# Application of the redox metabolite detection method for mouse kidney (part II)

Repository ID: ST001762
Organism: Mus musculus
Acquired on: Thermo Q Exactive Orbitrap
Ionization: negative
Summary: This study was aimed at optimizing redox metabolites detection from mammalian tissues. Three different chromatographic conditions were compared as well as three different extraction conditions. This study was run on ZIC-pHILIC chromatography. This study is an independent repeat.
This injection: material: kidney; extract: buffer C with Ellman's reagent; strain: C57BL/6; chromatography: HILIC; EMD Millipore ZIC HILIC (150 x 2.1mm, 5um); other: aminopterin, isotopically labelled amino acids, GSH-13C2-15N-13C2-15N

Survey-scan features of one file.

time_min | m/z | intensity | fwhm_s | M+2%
11.80 | 339.027 | 1.3e5 | 17 | -
11.80 | 275.017 | 1.2e5 | 16 | -
11.84 | 273.002 | 4.3e5 | 13 | -
11.84 | 216.981 | 1.9e5 | 20 | -
11.84 | 611.147 | 1.8e5 | 13 | 18
11.84 | 390.982 | 1.7e5 | 15 | -
11.84 | 205.160 | 1.2e5 | 59 | -
11.84 | 665.217 | 1.2e5 | 14 | -
11.84 | 261.073 | 1.1e5 | 17 | -
11.84 | 152.918 | 1.1e5 | 15 | -
11.84 | 305.069 | 9.6e4 | 10 | -
11.84 | 370.969 | 9.0e4 | 10 | -
11.84 | 361.009 | 9.0e4 | 17 | -
11.86 | 247.057 | 1.0e5 | 12 | -
11.87 | 194.928 | 6.5e5 | 11 | -
11.87 | 198.003 | 6.4e5 | 50 | -
11.87 | 118.942 | 6.0e5 | 17 | -
11.87 | 313.004 | 4.6e5 | 34 | -
11.87 | 174.937 | 3.7e5 | 11 | -
11.87 | 272.992 | 2.2e5 | 8 | -
11.87 | 194.937 | 2.2e5 | 11 | -
11.87 | 142.015 | 2.1e5 | 17 | -
11.87 | 158.935 | 2.1e5 | 13 | -
11.87 | 288.987 | 2.0e5 | 7 | -
11.87 | 138.971 | 2.0e5 | 15 | -
11.87 | 312.008 | 1.3e5 | 16 | -
11.87 | 125.024 | 1.2e5 | 17 | -
11.87 | 345.058 | 1.2e5 | 23 | -
11.87 | 116.983 | 1.1e5 | 67 | -
11.87 | 336.859 | 8.6e4 | 10 | -
11.87 | 218.905 | 8.6e4 | 9 | -
11.87 | 232.883 | 7.7e4 | 10 | -
11.87 | 303.998 | 7.6e4 | 11 | -
11.87 | 170.959 | 7.5e4 | 11 | -
11.87 | 141.092 | 7.4e4 | 17 | -
11.87 | 282.953 | 7.4e4 | 7 | -
11.87 | 130.023 | 7.2e4 | 9 | -
11.87 | 260.873 | 7.2e4 | 8 | -
11.91 | 154.015 | 9.5e5 | 17 | -
11.91 | 216.909 | 7.9e5 | 13 | -
11.91 | 365.037 | 2.8e5 | 11 | -
11.91 | 124.017 | 2.6e5 | 13 | -
11.91 | 216.919 | 2.6e5 | 20 | -
11.91 | 194.906 | 2.5e5 | 17 | -
11.91 | 98.956 | 2.1e5 | 13 | -
11.91 | 270.925 | 1.6e5 | 8 | -
11.91 | 252.915 | 1.4e5 | 9 | -
11.91 | 94.993 | 1.3e5 | 69 | -
11.91 | 238.892 | 1.1e5 | 9 | -
11.91 | 336.868 | 1.1e5 | 11 | -
11.91 | 285.987 | 9.5e4 | 10 | -
11.91 | 224.906 | 8.8e4 | 13 | -
11.91 | 238.901 | 8.0e4 | 12 | -
11.91 | 113.024 | 7.9e4 | 22 | -
11.91 | 250.153 | 7.2e4 | 9 | -
11.95 | 197.976 | 8.5e5 | 13 | -
11.95 | 216.015 | 8.3e5 | 15 | -
11.95 | 442.017 | 5.6e5 | 16 | -
11.95 | 317.936 | 2.0e5 | 12 | -
11.95 | 96.977 | 2.0e5 | 33 | -
11.95 | 198.954 | 1.3e5 | 33 | -
11.95 | 74.994 | 1.1e5 | 52 | -
11.95 | 220.147 | 7.4e4 | 7 | -
11.95 | 396.962 | 7.2e4 | 7 | -
11.95 | 336.878 | 7.2e4 | 15 | -
11.95 | 336.016 | 7.1e4 | 9 | -
11.97 | 372.971 | 1.2e5 | 9 | -
11.98 | 286.919 | 7.1e5 | 169 | -
11.98 | 288.917 | 3.3e5 | 41 | -
11.98 | 394.965 | 2.7e5 | 15 | -
11.98 | 459.906 | 1.7e5 | 25 | -
11.98 | 294.993 | 1.5e5 | 10 | -
11.98 | 302.064 | 8.6e4 | 7 | -
11.98 | 318.095 | 8.2e4 | 11 | -
12.02 | 153.992 | 2.1e5 | 9 | -
12.02 | 227.071 | 1.0e5 | 7 | -
12.02 | 464.000 | 9.0e4 | 7 | -
12.02 | 224.083 | 8.2e4 | 7 | -
12.02 | 220.972 | 8.1e4 | 7 | -
12.02 | 437.895 | 7.6e4 | 4 | -
12.06 | 205.035 | 6.7e5 | 20 | -
12.06 | 80.965 | 2.9e5 | 17 | -
12.06 | 198.999 | 2.3e5 | 33 | -
12.06 | 293.937 | 1.7e5 | 21 | -
12.06 | 110.025 | 1.3e5 | 9 | -
12.06 | 224.916 | 1.3e5 | 7 | -
12.06 | 339.918 | 1.2e5 | 13 | -
12.06 | 361.910 | 9.1e4 | 7 | -
12.06 | 258.891 | 7.4e4 | 7 | -
12.06 | 347.041 | 7.4e4 | 7 | -
12.09 | 198.004 | 5.9e5 | 9 | -
12.09 | 197.999 | 5.3e5 | 9 | -
12.09 | 317.945 | 3.3e5 | 20 | -
12.09 | 197.913 | 2.1e5 | 17 | -
12.09 | 328.925 | 1.0e5 | 9 | -
12.09 | 262.153 | 9.9e4 | 7 | -
12.11 | 250.948 | 1.0e5 | 9 | -
12.13 | 121.029 | 6.9e5 | 303 | -
12.13 | 418.963 | 3.9e5 | 16 | -
12.13 | 153.992 | 3.4e5 | 13 | -
